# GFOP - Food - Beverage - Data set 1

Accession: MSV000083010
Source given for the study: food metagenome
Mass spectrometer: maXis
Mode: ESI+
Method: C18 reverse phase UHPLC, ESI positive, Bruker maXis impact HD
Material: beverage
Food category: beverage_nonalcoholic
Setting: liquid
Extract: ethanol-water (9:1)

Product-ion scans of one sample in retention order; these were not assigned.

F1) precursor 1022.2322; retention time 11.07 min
mz = { 89.061,133.087,177.112,245.225,263.238,283.174,307.264,308.267,309.275,1018.219,1018.707,1019.225,1019.721 };
RelativeIntensity = { 3,11,6,4,7,4,100,20,5,3,6,4,3 };

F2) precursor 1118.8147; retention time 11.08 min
mz = { 133.086,177.112,245.227,263.237,307.263,308.268,309.277,1051.677 };
RelativeIntensity = { 12,7,4,8,100,24,6,4 };

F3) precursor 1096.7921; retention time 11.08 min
mz = { 89.061,133.086,177.113,245.227,263.238,307.263,308.267,309.274,1007.653 };
RelativeIntensity = { 4,11,6,5,9,100,23,5,4 };

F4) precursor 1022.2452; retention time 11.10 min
mz = { 89.061,109.098,133.087,177.111,195.124,239.148,245.226,263.237,307.263,308.269,309.274,311.296,1018.201,1018.713,1019.216 };
RelativeIntensity = { 6,3,14,7,4,4,5,8,100,21,5,4,3,7,5 };

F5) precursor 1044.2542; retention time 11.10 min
mz = { 89.062,133.086,177.113,245.228,263.238,307.263,308.267,309.277,351.292,1041.230 };
RelativeIntensity = { 3,13,5,6,9,100,20,5,3,3 };

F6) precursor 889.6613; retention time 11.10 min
mz = { 89.060,95.088,109.103,133.087,165.091,166.094,177.115,195.123,239.149,245.228,263.238,264.245,283.173,289.252,307.263,308.267,309.276,429.369,460.413,875.574,876.567,885.626,886.125,886.627,887.145 };
RelativeIntensity = { 4,3,3,13,34,4,5,5,3,12,15,3,3,3,100,18,9,6,4,9,5,5,10,6,3 };

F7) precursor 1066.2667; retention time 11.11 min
mz = { 89.062,133.086,177.115,245.225,263.238,307.263,308.267,309.273,351.286,919.597,1062.742 };
RelativeIntensity = { 6,13,6,4,10,100,22,5,3,3,4 };

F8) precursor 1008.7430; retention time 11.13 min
mz = { 89.062,133.085,177.114,245.225,263.238,307.264,308.268,309.278 };
RelativeIntensity = { 6,14,11,5,9,100,20,7 };

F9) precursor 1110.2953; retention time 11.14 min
mz = { 89.060,133.086,177.113,245.227,263.238,307.264,308.268,309.276,501.376,1106.753,1107.270 };
RelativeIntensity = { 4,11,9,6,9,100,19,5,3,3,3 };

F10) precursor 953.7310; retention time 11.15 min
mz = { 123.118,133.087,151.098,177.114,195.122,239.148,245.226,263.238,307.263,308.267,309.276,919.600,920.602,951.667,952.169 };
RelativeIntensity = { 4,12,3,5,8,4,8,17,100,22,9,6,3,15,14 };

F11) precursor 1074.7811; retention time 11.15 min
mz = { 89.060,133.087,177.113,245.226,263.237,307.264,308.267,309.273,351.290 };
RelativeIntensity = { 4,11,6,5,8,100,21,5,4 };

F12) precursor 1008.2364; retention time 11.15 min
mz = { 89.060,133.086,177.111,195.122,239.150,245.226,263.237,307.264,308.267,309.276,351.289 };
RelativeIntensity = { 5,13,8,3,3,6,10,100,25,7,3 };

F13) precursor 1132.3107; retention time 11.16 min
mz = { 89.062,133.086,177.113,245.226,263.237,307.264,308.266,309.275,1128.784 };
RelativeIntensity = { 5,12,5,5,7,100,21,5,4 };

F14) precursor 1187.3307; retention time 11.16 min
mz = { 133.086,177.113,245.228,263.238,283.262,307.264,308.267,309.276,351.291,457.354,1009.575,1187.327 };
RelativeIntensity = { 9,5,5,10,4,100,23,5,3,4,3,44 };

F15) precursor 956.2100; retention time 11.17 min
mz = { 89.061,133.086,151.097,177.113,195.123,239.150,245.227,263.238,264.239,307.263,308.266,309.276,919.594,920.604,952.161,952.672,953.178 };
RelativeIntensity = { 4,12,3,5,5,4,9,12,4,100,22,6,7,4,5,5,4 };

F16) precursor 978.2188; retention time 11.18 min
mz = { 89.060,133.087,177.113,245.227,263.236,307.263,308.267,309.277,974.182,974.682,975.189 };
RelativeIntensity = { 4,11,5,7,13,100,22,6,5,8,4 };

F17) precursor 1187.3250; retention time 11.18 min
mz = { 89.060,133.087,177.111,245.227,263.236,307.263,308.267,309.275,457.354,1187.331 };
RelativeIntensity = { 4,12,3,4,7,100,21,8,4,52 };

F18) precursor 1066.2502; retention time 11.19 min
mz = { 89.061,133.086,177.113,245.225,263.236,307.264,308.267,309.275,351.290,1062.246,1062.748,1063.240,1063.749 };
RelativeIntensity = { 8,13,7,3,8,100,24,5,4,3,4,6,4 };

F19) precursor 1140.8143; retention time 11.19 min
mz = { 133.087,177.113,245.227,263.238,307.263,308.268,309.277,1140.830 };
RelativeIntensity = { 11,5,5,7,100,21,4,3 };

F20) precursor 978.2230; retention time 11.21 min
mz = { 133.086,177.111,245.227,263.237,307.263,308.267,309.275,351.290,974.685,975.186 };
RelativeIntensity = { 10,4,6,12,100,22,6,4,5,4 };

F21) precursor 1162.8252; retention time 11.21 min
mz = { 133.087,177.111,245.227,263.236,307.263,308.266,309.274,1159.309 };
RelativeIntensity = { 8,4,5,10,100,22,5,5 };

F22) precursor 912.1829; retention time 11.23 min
mz = { 89.062,95.085,133.086,163.146,177.112,245.227,263.236,264.243,307.264,308.267,309.276,351.288,613.433,613.932,875.581 };
RelativeIntensity = { 4,3,8,3,4,13,19,5,100,21,4,3,3,3,3 };

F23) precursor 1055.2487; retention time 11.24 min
mz = { 89.061,133.087,177.110,245.226,263.237,307.265,308.267,309.276,875.575,1052.755,1055.249 };
RelativeIntensity = { 4,13,6,6,9,100,22,5,4,5,78 };

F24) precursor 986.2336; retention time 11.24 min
mz = { 89.062,133.086,177.111,195.126,245.228,263.239,289.255,307.264,308.268,309.275,351.287 };
RelativeIntensity = { 4,15,5,3,8,12,4,100,24,7,3 };

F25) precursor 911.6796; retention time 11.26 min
mz = { 89.061,95.086,109.103,133.087,161.133,177.113,245.227,263.238,264.240,307.264,308.268,309.276,351.288,908.143,908.641 };
RelativeIntensity = { 4,4,4,9,4,4,12,18,5,100,24,8,3,3,3 };

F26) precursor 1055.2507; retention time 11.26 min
mz = { 89.061,133.085,177.113,245.225,263.237,307.264,308.267,309.275,875.569,1052.277,1052.773,1055.248 };
RelativeIntensity = { 3,11,5,5,7,100,23,5,3,3,4,66 };

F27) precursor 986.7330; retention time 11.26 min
mz = { 89.060,133.087,177.112,195.124,239.150,245.228,263.239,264.241,283.174,307.264,308.268,309.279 };
RelativeIntensity = { 3,14,6,3,4,6,7,3,3,100,22,10 };

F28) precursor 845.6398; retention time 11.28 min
mz = { 95.088,109.102,133.088,137.135,149.131,165.091,175.152,195.123,245.226,261.220,263.236,307.263,308.266,309.277,399.402,415.412,416.427,417.430,547.390,547.891,687.508,787.514,831.544,832.555,833.551,842.908,843.243,843.576 };
RelativeIntensity = { 5,6,11,5,4,50,4,5,13,5,19,100,24,10,6,4,44,13,9,8,4,12,15,9,5,5,10,9 };

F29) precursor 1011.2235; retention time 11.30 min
mz = { 89.059,133.087,177.115,245.224,263.237,307.263,308.267,309.271,919.595,1008.709,1009.021,1009.701,1011.223 };
RelativeIntensity = { 3,12,6,6,11,100,21,5,3,5,3,6,56 };

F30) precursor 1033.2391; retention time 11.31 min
mz = { 133.086,177.113,245.227,263.235,307.264,308.267,309.275,351.289,657.366,919.591,963.626,1031.731,1033.233 };
RelativeIntensity = { 15,6,6,8,100,20,6,4,3,3,3,4,76 };

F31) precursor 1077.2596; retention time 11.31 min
mz = { 89.061,133.086,177.112,245.228,263.237,289.254,307.264,308.267,309.276,963.620,1074.775,1075.289,1075.756,1077.262 };
RelativeIntensity = { 3,9,7,5,10,3,100,21,5,6,3,4,4,86 };

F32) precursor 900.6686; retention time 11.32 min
mz = { 89.061,123.120,133.087,165.093,195.121,245.227,263.238,307.263,308.268,309.276,351.293,474.432,896.953,897.269,897.615,898.633,900.657 };
RelativeIntensity = { 5,3,9,15,4,12,13,100,23,10,3,6,4,4,5,5,38 };

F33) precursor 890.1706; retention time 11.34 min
mz = { 89.061,95.087,97.102,109.101,133.088,147.116,149.132,161.133,163.147,165.092,177.113,245.227,263.238,264.241,307.264,308.265,309.276,429.370,591.419,591.916,875.571,876.576,877.584 };
RelativeIntensity = { 6,5,4,4,6,4,3,4,4,18,3,15,19,5,100,21,9,3,4,4,20,11,3 };

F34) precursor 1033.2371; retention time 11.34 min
mz = { 89.059,133.087,177.111,245.225,263.237,264.241,307.263,308.267,309.272,351.288,613.338,657.362,919.601,963.628,1031.726,1033.238 };
RelativeIntensity = { 4,13,4,5,9,3,100,25,5,3,3,4,4,4,5,92 };

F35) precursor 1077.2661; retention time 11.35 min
mz = { 89.061,133.086,177.114,245.224,263.237,307.264,308.266,309.275,745.414,963.621,964.624,1074.786,1075.288,1075.760,1077.262 };
RelativeIntensity = { 4,9,3,5,7,100,21,5,3,8,4,5,3,3,85 };

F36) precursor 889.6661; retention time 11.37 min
mz = { 95.087,109.101,123.118,133.086,137.133,147.119,149.133,161.132,163.148,165.090,165.164,177.115,245.226,263.237,264.239,307.264,308.269,309.276,429.378,591.419,591.920,831.546,875.572,876.575,877.576 };
RelativeIntensity = { 4,5,3,10,4,3,4,3,3,17,4,3,14,21,5,100,23,8,3,5,4,3,24,13,5 };

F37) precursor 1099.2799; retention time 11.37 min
mz = { 133.085,166.089,177.113,245.227,263.237,307.264,308.267,309.274,351.294,833.473,1007.648,1051.683,1096.709,1096.809,1097.293,1097.778,1099.276 };
RelativeIntensity = { 8,3,4,6,11,100,19,6,3,6,3,3,3,3,4,4,92 };

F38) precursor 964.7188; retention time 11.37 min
mz = { 89.060,133.086,177.113,195.119,239.150,245.226,263.237,283.175,307.264,308.267,309.275,311.295,919.600 };
RelativeIntensity = { 5,11,7,4,4,8,11,5,100,23,9,3,3 };

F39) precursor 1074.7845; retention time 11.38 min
mz = { 89.062,133.087,177.113,245.225,263.237,307.263,308.267,309.272,963.623 };
RelativeIntensity = { 3,10,4,4,7,100,24,3,6 };

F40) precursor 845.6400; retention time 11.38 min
mz = { 89.061,133.084,147.112,149.133,165.092,166.095,177.114,245.228,263.241,264.243,307.264,308.268,309.278,399.401,400.397,416.425,417.430,418.429,547.388,547.888,569.317,787.522,831.543,832.547,833.554,842.102,843.587,843.912 };
RelativeIntensity = { 6,10,5,6,70,5,6,13,17,6,100,21,8,10,4,48,20,5,14,8,4,10,16,7,6,5,5,5 };

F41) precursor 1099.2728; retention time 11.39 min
mz = { 89.060,133.086,177.115,245.224,263.238,307.263,308.269,309.275,351.291,833.466,1007.650,1051.678,1097.298,1097.768,1099.276 };
RelativeIntensity = { 3,10,5,4,10,100,23,5,3,3,3,4,4,4,83 };

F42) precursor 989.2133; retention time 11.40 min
mz = { 89.059,133.087,177.115,195.125,239.151,245.225,263.240,264.238,283.174,307.263,308.266,309.273,985.663,986.687,987.193,987.693,989.207 };
RelativeIntensity = { 6,14,7,3,3,12,9,3,3,100,26,6,4,8,5,8,53 };

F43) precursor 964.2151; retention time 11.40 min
mz = { 133.085,165.092,177.114,245.226,263.239,264.238,283.178,307.264,308.268,309.276 };
RelativeIntensity = { 17,3,7,9,16,4,4,100,20,8 };

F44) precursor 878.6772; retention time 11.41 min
mz = { 89.060,133.087,165.092,177.112,245.226,263.238,289.255,307.263,308.266,309.270,351.289 };
RelativeIntensity = { 4,10,5,3,8,10,4,100,24,5,3 };

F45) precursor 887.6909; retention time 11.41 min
mz = { 95.088,109.102,133.087,137.132,147.116,161.133,163.148,165.091,177.111,245.227,246.230,263.236,264.242,307.264,308.268,309.281,591.417,591.916,875.570,876.576,877.578 };
RelativeIntensity = { 3,4,5,4,3,4,3,12,3,13,4,19,3,100,20,8,9,6,23,10,3 };

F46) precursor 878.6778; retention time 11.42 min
mz = { 89.061,133.087,165.091,177.115,245.226,263.237,307.264,308.269,309.277,351.289,877.131 };
RelativeIntensity = { 5,10,5,5,9,9,100,19,7,3,3 };

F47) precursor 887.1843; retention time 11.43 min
mz = { 81.071,89.060,109.102,123.115,133.085,149.133,151.146,165.092,175.149,177.110,245.227,263.238,264.241,281.246,307.212,307.263,308.269,309.280,351.289,429.372,525.387,591.417,591.922,875.569,876.575,877.579 };
RelativeIntensity = { 3,4,5,3,8,3,3,11,3,3,13,26,4,3,3,100,24,6,3,3,3,10,5,21,10,3 };

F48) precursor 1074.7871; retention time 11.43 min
mz = { 89.058,133.087,177.112,245.226,263.235,307.264,308.268,309.274,789.448,963.625,964.628,1074.784 };
RelativeIntensity = { 4,9,4,4,7,100,16,4,3,5,4,6 };

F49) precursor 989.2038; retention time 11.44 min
mz = { 89.061,95.086,133.086,177.112,195.125,245.229,263.238,264.242,307.263,308.269,309.277,569.314,985.327,986.681,987.189,987.695,989.207 };
RelativeIntensity = { 4,4,17,8,4,5,14,3,100,19,4,4,3,4,6,8,51 };

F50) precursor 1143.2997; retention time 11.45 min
mz = { 89.062,133.087,245.230,263.237,307.264,308.266,309.273,457.352,1141.329,1143.303 };
RelativeIntensity = { 3,7,6,10,100,20,4,4,4,82 };

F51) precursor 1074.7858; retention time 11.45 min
mz = { 133.087,177.113,245.228,263.238,307.264,308.267,309.270,501.381,745.423,963.627,964.622 };
RelativeIntensity = { 10,6,6,9,100,26,6,4,3,7,4 };
